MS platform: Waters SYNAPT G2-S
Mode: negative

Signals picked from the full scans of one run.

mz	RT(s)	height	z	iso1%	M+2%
551.1706	380	2.1e6	-	-	-
372.1451	380	1.1e6	-	-	-
236.0943	380	1.1e6	-	-	-
495.2170	380	9.9e5	-	-	-
517.1366	380	8.4e5	-	-	-
376.1396	380	6.9e5	-	-	-
292.1203	380	6.5e5	-	-	-
281.1126	382	7.6e6	-	-	-
348.1452	382	1.8e6	-	-	-
276.0898	382	1.3e6	-	-	-
392.1370	382	1.1e6	-	-	-
211.0606	382	1.1e6	-	-	-
272.9902	382	8.5e5	-	-	-
257.9889	382	8.2e5	-	-	-
256.1171	382	6.1e5	-	-	-
373.1275	384	4.8e7	1	21	5
253.0167	384	1.8e7	1	12	5
681.1977	384	7.0e6	1	35	-
412.1527	384	5.3e6	-	-	-
361.1491	384	2.7e6	-	-	-
667.2492	384	8.9e5	-	-	-
173.0599	384	6.7e5	1	21	-
290.9977	384	6.5e5	-	-	-
703.1749	384	6.1e5	-	-	-
309.1001	386	2.0e7	1	14	6
695.2125	386	3.4e6	-	-	-
319.1228	386	1.8e6	-	-	-
303.0535	386	1.6e6	1	15	-
651.1853	386	1.4e6	-	-	-
423.0385	386	8.7e5	-	-	-
371.1289	386	7.4e5	-	-	-
553.2201	386	6.2e5	-	-	-
611.1054	388	9.1e6	1	28	16
669.2703	388	4.9e6	1	33	-
673.3010	388	2.6e6	1	37	-
354.1358	388	2.5e6	-	-	-
457.2018	388	1.5e6	-	-	-
184.0972	388	8.6e5	-	-	-
374.2043	388	8.3e5	-	-	-
216.1235	390	1.1e7	1	13	-
421.1117	390	2.9e6	-	-	-
116.0348	390	1.8e6	-	-	-
245.0913	390	1.7e6	-	-	-
363.0746	390	1.5e6	-	-	-
529.1316	390	1.3e6	1	39	-
231.0320	390	1.1e6	-	-	-
540.1223	390	1.0e6	-	-	-
531.1481	392	4.1e7	1	29	-
407.0627	392	2.0e7	1	18	9
547.1426	392	1.2e7	1	28	-
393.0792	392	4.2e6	-	-	-
521.1977	392	3.3e6	-	-	-
321.1502	392	3.2e6	-	-	-
212.0014	392	3.2e6	1	10	5
204.0660	392	2.3e6	-	-	-
259.0266	392	1.9e6	1	11	-
377.1443	392	1.2e6	-	-	-
327.1046	392	9.5e5	1	25	-
629.1149	392	9.0e5	-	-	-
513.2616	392	8.8e5	-	-	-
289.0724	392	7.7e5	-	-	-
355.1209	392	6.7e5	-	-	-
345.1551	394	5.0e6	-	-	-
471.1901	394	1.2e6	-	-	-
186.1128	394	1.1e6	-	-	-
491.1850	394	8.1e5	-	-	-
234.9728	394	7.9e5	-	-	-
335.1142	394	6.7e5	-	-	-
395.0794	394	6.4e5	-	-	-
485.1642	396	9.8e6	1	22	6
347.1817	396	4.3e6	1	20	-
235.0637	396	3.2e6	-	-	-
465.1747	396	1.5e6	-	-	-
254.1389	396	1.3e6	-	-	-
687.2805	396	1.2e6	-	-	-
260.9898	396	9.9e5	-	-	-
507.2076	396	8.5e5	-	-	-
248.0944	396	7.2e5	-	-	-
523.2156	399	1.7e7	1	28	-
237.1228	399	2.5e6	-	-	-
261.0421	399	2.2e6	1	10	-
288.9838	399	1.8e6	-	-	-
539.2118	399	9.0e5	1	30	-
337.0391	399	8.0e5	-	-	-
223.0998	401	5.5e6	1	9	-
339.0731	401	4.7e6	1	14	-
214.1077	401	4.2e6	-	-	-
307.1315	401	3.9e6	-	-	-
248.9884	401	2.7e6	1	9	11
459.1665	401	2.7e6	1	24	-
325.0939	401	2.3e6	1	15	-
609.2150	401	2.0e6	1	34	-
245.0470	401	1.1e6	-	-	-
615.2616	401	9.4e5	-	-	-
273.9844	401	6.4e5	-	-	-
405.1742	401	6.2e5	-	-	-
533.1633	403	1.9e7	1	27	7
447.1276	403	1.0e7	-	-	-
279.1340	403	7.8e6	-	-	-
425.1766	403	5.2e6	-	-	-
612.2326	403	4.8e6	1	34	-
703.3599	403	2.8e6	-	-	-
367.0475	403	1.9e6	1	17	-
361.1545	403	1.2e6	-	-	-
380.1680	403	1.2e6	-	-	-
427.1909	403	1.1e6	-	-	-
353.0331	403	8.5e5	-	-	-
443.1896	403	8.2e5	1	41	-
337.1336	403	7.4e5	-	-	-
483.2195	403	7.0e5	-	-	-
541.2263	403	6.5e5	1	32	-
579.1398	403	6.2e5	-	-	-
527.2450	405	6.8e6	1	25	10
469.2029	405	2.8e6	-	-	-
455.1891	405	2.4e6	1	25	-
603.2597	405	1.8e6	-	-	-
269.1383	405	1.6e6	-	-	-
365.1922	405	1.6e6	1	22	-
429.2035	405	1.2e6	-	-	-
236.0889	405	7.4e5	-	-	-
503.1531	405	6.9e5	-	-	-
186.1125	407	6.5e6	-	-	-
375.1630	407	1.4e6	-	-	-
367.2092	407	1.2e6	1	21	-
376.1616	407	6.4e5	-	-	-
473.1423	409	2.0e7	1	25	-
507.2192	409	1.4e7	-	-	-
1167.3828	409	7.3e6	-	-	-
345.1670	409	4.9e6	1	20	-
1038.3235	409	2.8e6	-	-	-
467.1920	409	1.1e6	1	26	-
1099.8574	409	9.6e5	-	-	-
100.0747	409	7.9e5	-	-	-
671.2850	411	7.8e6	1	33	-
1168.1157	411	3.3e6	-	-	-
381.0987	411	9.7e5	-	-	-
515.2554	411	6.3e5	-	-	-
519.1835	413	1.9e7	1	26	-
435.0736	413	1.3e7	1	20	12
453.1743	413	4.9e6	-	-	-
445.2060	413	2.3e6	1	23	16
831.3172	413	6.8e5	-	-	-
525.2300	415	8.0e6	1	25	-
637.2430	415	7.7e5	-	-	-
687.2799	417	1.0e7	1	33	9
673.3007	417	9.8e6	1	33	9
327.1060	417	4.4e6	1	15	-
404.0788	417	4.1e6	-	-	-
333.1683	417	1.5e6	-	-	-
419.2211	417	1.2e6	-	-	-
290.9981	417	1.2e6	-	-	-
639.2573	417	8.6e5	-	-	-
411.1839	417	8.3e5	-	-	-
354.1354	417	8.3e5	-	-	-
423.1613	417	8.2e5	1	27	-
455.1893	419	1.1e7	-	-	-
339.0747	419	8.6e6	1	13	-
441.2063	419	6.3e6	1	9	11
198.1126	419	4.4e6	-	-	-
201.1121	419	4.4e6	-	-	-
553.2066	419	3.7e6	1	28	-
279.1578	419	3.5e6	-	-	-
393.1701	419	1.8e6	-	-	-
247.0270	419	1.7e6	1	10	-
714.3258	419	1.6e6	-	-	-
409.1784	419	1.6e6	1	23	-
261.0418	419	1.5e6	1	11	-
343.1529	419	1.0e6	1	31	-
256.1540	419	8.7e5	-	-	-
465.1769	419	6.9e5	-	-	-
501.0684	419	6.6e5	-	-	-
505.2038	422	1.3e7	1	26	-
325.0360	422	9.7e6	1	14	7
451.1936	422	6.3e6	1	24	-
543.2416	422	1.1e6	1	20	-
371.1319	422	9.7e5	-	-	-
191.0195	422	8.9e5	-	-	-
331.1891	424	1.2e7	1	22	-
415.1952	424	5.4e6	1	26	-
477.2410	424	2.2e6	-	-	-
217.0163	424	1.6e6	1	9	-
518.2698	424	1.1e6	-	-	-
507.2197	426	1.6e8	1	26	-
407.0625	426	5.9e7	1	17	8
347.1841	426	4.9e7	1	21	-
231.0317	426	2.8e6	-	-	-
513.2609	426	2.4e6	1	27	-
323.9986	426	1.8e6	-	-	-
341.1188	426	1.4e6	-	-	-
652.2523	426	9.2e5	-	-	-
426.1839	426	9.2e5	-	-	-
653.2742	428	1.5e7	1	34	-
497.2687	428	8.1e6	1	29	-
667.2529	428	7.6e6	1	35	-
351.2146	428	5.6e6	1	19	14
695.3026	428	4.6e6	-	-	-
757.2872	428	2.7e6	-	-	-
551.2532	428	1.6e6	-	-	-
291.1492	428	9.2e5	-	-	-
481.2173	428	9.1e5	-	-	-
771.2613	428	7.3e5	-	-	-
237.0791	428	7.0e5	-	-	-
255.1570	428	6.9e5	-	-	-
249.0788	430	8.3e6	-	-	-
251.0931	430	4.6e6	1	11	-
395.0771	430	4.3e6	1	20	-
427.1930	430	2.0e6	1	27	-
449.1784	430	1.9e6	1	11	-
286.1640	430	1.8e6	-	-	-
492.2058	430	1.3e6	-	-	-
755.2684	430	9.2e5	-	-	-
389.1793	430	8.9e5	-	-	-
423.0731	430	7.7e5	-	-	-
643.2898	430	7.5e5	-	-	-
521.2032	430	7.5e5	1	31	-
295.1884	430	6.5e5	-	-	-
362.1607	430	6.4e5	-	-	-
291.0893	432	1.3e7	1	13	-
655.2901	432	1.1e7	1	33	10
345.1673	432	2.9e6	1	24	-
334.1641	432	2.7e6	-	-	-
242.1381	432	1.7e6	-	-	-
343.1396	432	1.6e6	-	-	-
250.0959	432	1.4e6	-	-	-
712.3100	432	1.2e6	1	45	-
301.1485	432	1.2e6	-	-	-
175.0239	432	1.0e6	-	-	-
494.2310	432	9.7e5	-	-	-
317.1063	432	7.2e5	-	-	-
382.1662	434	4.0e6	-	-	-
669.2676	434	3.0e6	1	34	-
314.9979	434	2.7e6	1	13	10
651.2589	434	2.6e6	-	-	-
203.1275	434	1.0e6	-	-	-
509.2347	436	1.7e7	1	26	-
293.1038	436	1.3e7	1	12	-
220.0971	436	1.3e7	-	-	-
361.1992	436	1.3e7	-	-	-
511.2494	436	1.1e7	1	24	-
553.2066	436	5.6e6	1	28	-
379.0810	436	1.7e6	1	20	-
479.1919	436	1.6e6	1	26	-
429.2061	436	1.1e6	-	-	-
501.1732	436	1.1e6	-	-	-
360.1481	436	8.2e5	-	-	-
284.1488	436	6.6e5	-	-	-
198.1125	438	2.5e6	-	-	-
354.2332	438	1.1e6	-	-	-
367.0475	438	1.1e6	-	-	-
223.0632	438	9.4e5	-	-	-
421.0941	438	7.1e5	-	-	-
299.0032	440	4.0e6	1	13	9
319.0469	440	3.5e6	1	15	-
213.0577	440	3.4e6	1	10	-
260.9883	440	2.2e6	1	10	-
416.1997	440	1.0e6	-	-	-
557.1289	440	8.9e5	1	32	-
429.0457	440	8.8e5	-	-	-
453.2101	440	7.3e5	-	-	-
499.2576	440	7.0e5	-	-	-
299.1332	440	6.6e5	-	-	-
331.1884	443	1.0e7	1	20	-
349.1993	443	8.3e6	1	19	-
393.0596	443	4.0e6	-	-	-
317.1681	443	3.3e6	-	-	-
306.1621	443	2.5e6	-	-	-
387.1959	443	1.7e6	-	-	-
321.1679	443	1.2e6	-	-	-
340.1192	443	1.0e6	-	-	-
551.2546	443	8.4e5	-	-	-
377.0669	445	5.8e7	1	19	8
481.2050	445	5.8e6	1	27	13
200.1279	445	1.4e6	-	-	-
344.1529	445	6.5e5	-	-	-
149.0599	447	4.9e6	1	8	-
413.2114	447	3.3e6	1	27	-
297.1120	447	2.5e6	-	-	-
298.1127	447	8.8e5	-	-	-
364.1757	447	7.2e5	-	-	-
229.0160	449	3.6e7	1	10	-
244.1536	449	5.3e6	-	-	-
285.1826	449	2.1e6	-	-	-
589.1993	449	1.6e6	-	-	-
362.1619	449	1.4e6	-	-	-
496.2534	449	1.2e6	-	-	-
387.0012	449	1.1e6	-	-	-
489.2090	451	6.3e6	1	29	-
409.0906	451	5.7e6	1	22	8
222.1123	451	2.0e6	-	-	-
411.1965	451	1.7e6	-	-	-
313.1776	451	1.1e6	-	-	-
491.2248	453	7.8e7	1	27	6
339.0526	453	1.1e7	1	16	8
315.1937	453	7.8e6	1	22	-
319.1207	453	2.9e6	-	-	-
317.1596	453	2.5e6	-	-	-
224.1279	453	1.4e6	-	-	-
1005.4227	453	1.0e6	-	-	-
611.1730	453	7.5e5	-	-	-
331.1894	455	6.6e7	1	20	2
497.2710	455	1.9e7	1	28	-
475.1955	455	6.8e6	1	29	-
505.2042	455	5.1e6	1	29	-
392.0449	455	4.2e6	1	25	13
247.0995	455	1.3e6	-	-	-
243.0309	455	7.9e5	-	-	-
417.2130	455	6.7e5	-	-	-
333.1421	455	6.4e5	-	-	-
198.1125	457	2.0e6	-	-	-
288.0894	457	1.6e6	-	-	-
246.1143	457	1.6e6	-	-	-
299.1614	457	1.6e6	-	-	-
270.1686	457	1.1e6	-	-	-
401.2120	457	7.4e5	-	-	-
248.1245	457	6.1e5	-	-	-
495.2535	459	4.3e6	-	-	-
347.1780	459	1.4e6	1	23	-
226.1433	459	6.9e5	-	-	-
421.2333	459	6.3e5	-	-	-
479.2611	461	6.9e6	1	28	-
345.1563	461	4.4e6	-	-	-
327.1584	461	2.8e6	-	-	-
193.0344	461	2.2e6	-	-	-
268.1536	461	1.0e6	1	24	-
349.1996	464	4.4e6	1	22	-
369.1534	464	2.9e6	1	22	-
275.1624	464	7.8e5	-	-	-
463.1956	466	2.4e6	-	-	-
537.2131	466	1.7e6	-	-	-
303.1937	466	1.4e6	-	-	-
343.0847	466	9.8e5	-	-	-
465.2094	466	9.1e5	1	23	-
410.1960	466	6.9e5	-	-	-
363.0887	468	2.9e7	1	19	8
329.1738	468	5.3e6	1	23	-
283.1328	468	1.6e6	1	21	-
343.0823	468	1.0e6	-	-	-
377.1733	470	1.6e6	1	22	47
233.0931	470	1.0e6	1	11	-
441.2068	470	7.7e5	-	-	-
300.1261	472	6.1e5	-	-	-
333.2046	474	1.4e6	1	13	-
250.1439	476	7.1e5	-	-	-
231.0322	478	2.2e8	1	9	5
151.0758	478	1.7e7	1	9	1
485.0527	478	3.6e6	1	24	19
501.0307	478	2.2e6	1	23	-
493.2396	480	2.8e6	-	-	-
231.0733	480	2.2e6	-	-	-
349.2001	482	2.5e6	1	9	-
251.0948	482	9.4e5	1	12	-
350.2039	482	6.3e5	-	-	-
335.2194	487	1.8e6	-	-	-
265.1423	487	1.5e6	-	-	-
245.0473	487	9.2e5	1	11	-
393.1878	489	8.4e5	-	-	-
227.1272	489	8.3e5	-	-	-
412.2053	489	7.6e5	-	-	-
275.0944	491	4.7e6	1	13	-
277.1088	491	2.1e6	1	14	-
395.2046	491	7.1e5	1	27	-
277.0196	493	3.1e6	1	14	11
285.1841	493	1.1e6	-	-	-
407.1676	493	8.4e5	-	-	-
276.0970	493	6.6e5	-	-	-
409.1838	495	1.6e6	1	24	-
217.0895	497	2.4e7	1	11	6
317.1050	497	8.2e5	1	20	-
553.0985	501	1.2e7	1	27	14
309.0998	503	3.7e7	1	13	7
308.0040	503	9.5e6	1	17	11
228.0473	503	2.2e6	-	-	-
293.1777	506	2.8e6	1	16	7
473.1417	506	8.3e5	1	26	-
299.0021	508	8.3e5	1	19	-
575.0805	508	6.3e5	1	27	-
385.2205	514	1.5e7	1	23	-
229.0522	514	3.5e6	-	-	-
515.0823	520	1.0e6	1	28	14
571.1089	524	1.0e6	1	29	-
303.1258	524	8.8e5	1	18	15
325.1827	527	3.6e7	1	20	7
330.1365	527	7.6e5	-	-	-
245.0473	529	8.4e5	1	12	-
459.1626	529	7.3e5	-	-	-
501.0663	533	1.2e6	1	24	-
524.2755	539	2.6e6	-	-	-
539.1193	541	1.4e7	1	26	10
500.2741	541	1.2e6	-	-	-
561.1010	541	1.1e6	1	30	-
265.1464	550	4.0e6	1	12	5
328.1636	556	1.0e6	-	-	-
344.1518	562	2.7e6	1	23	9
297.1519	564	5.6e6	1	16	7
480.3061	564	4.1e6	1	24	-
540.3271	564	3.2e6	-	-	-
436.2815	573	7.9e5	1	24	-
527.3528	575	1.1e6	-	-	-
462.2971	581	2.9e6	1	25	8
492.3439	583	2.7e6	1	27	-
